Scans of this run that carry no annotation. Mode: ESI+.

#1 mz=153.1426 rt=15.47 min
(153.1422,9999),
(96.0798,1774),
(125.1071,1505),
(137.1146,1478),
(138.1126,1129),
(111.0993,954),
(98.0847,833),
(123.0888,712),
(110.0876,645)

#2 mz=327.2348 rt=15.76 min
(327.2332,9999),
(325.2235,1678),
(311.2050,1339),
(148.9690,1237),
(202.0389,1220),
(281.1975,1152),
(122.9889,1102),
(239.1467,1084),
(157.0230,1067),
(147.0753,1017)

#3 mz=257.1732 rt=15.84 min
(239.1628,9999),
(168.0728,3425),
(153.0510,2330),
(181.1721,1999),
(194.0746,1200),
(117.9606,1165),
(202.1403,1165),
(117.9771,1148),
(237.1579,1148),
(154.0677,1095)

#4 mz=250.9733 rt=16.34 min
(115.9599,9999),
(117.9597,1640),
(113.9623,1515),
(133.9693,1263),
(167.8558,604),
(116.9657,589),
(189.8966,549),
(157.8811,542),
(125.9609,518),
(134.9806,510)

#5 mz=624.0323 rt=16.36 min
(622.0288,9999),
(540.0062,1638),
(477.9888,622),
(558.0160,448),
(393.9699,384),
(475.9942,349),
(455.9846,305),
(624.0306,285),
(541.0099,272),
(413.9756,253)

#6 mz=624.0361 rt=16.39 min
(622.0298,9999),
(540.0060,1562),
(558.0173,646),
(477.9901,609),
(393.9724,449),
(455.9856,400),
(475.9916,339),
(624.0342,306),
(351.9619,285),
(331.9543,266)

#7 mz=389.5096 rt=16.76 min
(120.9821,9999),
(285.0963,7294),
(307.1308,6938),
(247.9299,5869),
(347.1969,5663),
(373.9518,5610),
(374.9443,5356),
(133.9679,5151),
(272.0015,5048),
(290.9172,4794)

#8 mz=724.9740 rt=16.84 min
(701.9590,9999),
(703.9631,4384),
(681.9630,2780),
(582.0323,1971),
(683.9518,1954),
(702.9589,1883),
(711.9624,1496),
(685.9359,1478),
(517.9985,1426),
(582.0015,1338)

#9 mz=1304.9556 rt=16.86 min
(701.9586,9999),
(703.9578,8559),
(702.9633,3610),
(683.9387,2617),
(711.9614,2357),
(1304.9489,2185),
(713.9537,1166),
(622.0317,1088),
(705.9819,1001),
(682.9626,777)

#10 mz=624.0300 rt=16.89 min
(622.0284,9999),
(540.0048,1022),
(477.9876,461),
(558.0146,380),
(475.9934,290),
(393.9672,286),
(624.0311,250),
(415.9708,227),
(455.9860,212)

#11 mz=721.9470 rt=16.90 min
(701.9541,9999),
(594.0385,2226),
(711.9730,2120),
(622.0407,2013),
(681.9543,1820),
(493.6786,1734),
(351.6840,1649),
(683.9161,1606),
(192.9044,1564),
(465.7057,1456)

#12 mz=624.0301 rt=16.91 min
(622.0283,9999),
(540.0049,1147),
(477.9875,518),
(393.9703,333),
(558.0122,310),
(475.9909,263),
(455.9847,236),
(413.9756,220)

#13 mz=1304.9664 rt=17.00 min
(701.9604,9999),
(703.9569,4533),
(702.9639,3122),
(711.9553,2597),
(683.9489,2536),
(1304.9718,1622),
(685.9435,1205),
(704.9614,926),
(712.9736,629),
(713.9539,605)

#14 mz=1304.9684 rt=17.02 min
(701.9594,9999),
(703.9564,3652),
(711.9455,1477),
(683.9577,1291),
(702.9656,761),
(1304.9690,621),
(685.9401,587),
(684.9266,564),
(713.9681,500),
(702.0751,458)

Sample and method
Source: Homo sapiens
Mass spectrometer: maXis
Study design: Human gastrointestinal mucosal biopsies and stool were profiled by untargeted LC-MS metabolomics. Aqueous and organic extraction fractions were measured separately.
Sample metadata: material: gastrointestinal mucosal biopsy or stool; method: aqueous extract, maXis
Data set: Human dataset
Keywords: Human, Gastrointestinal tract
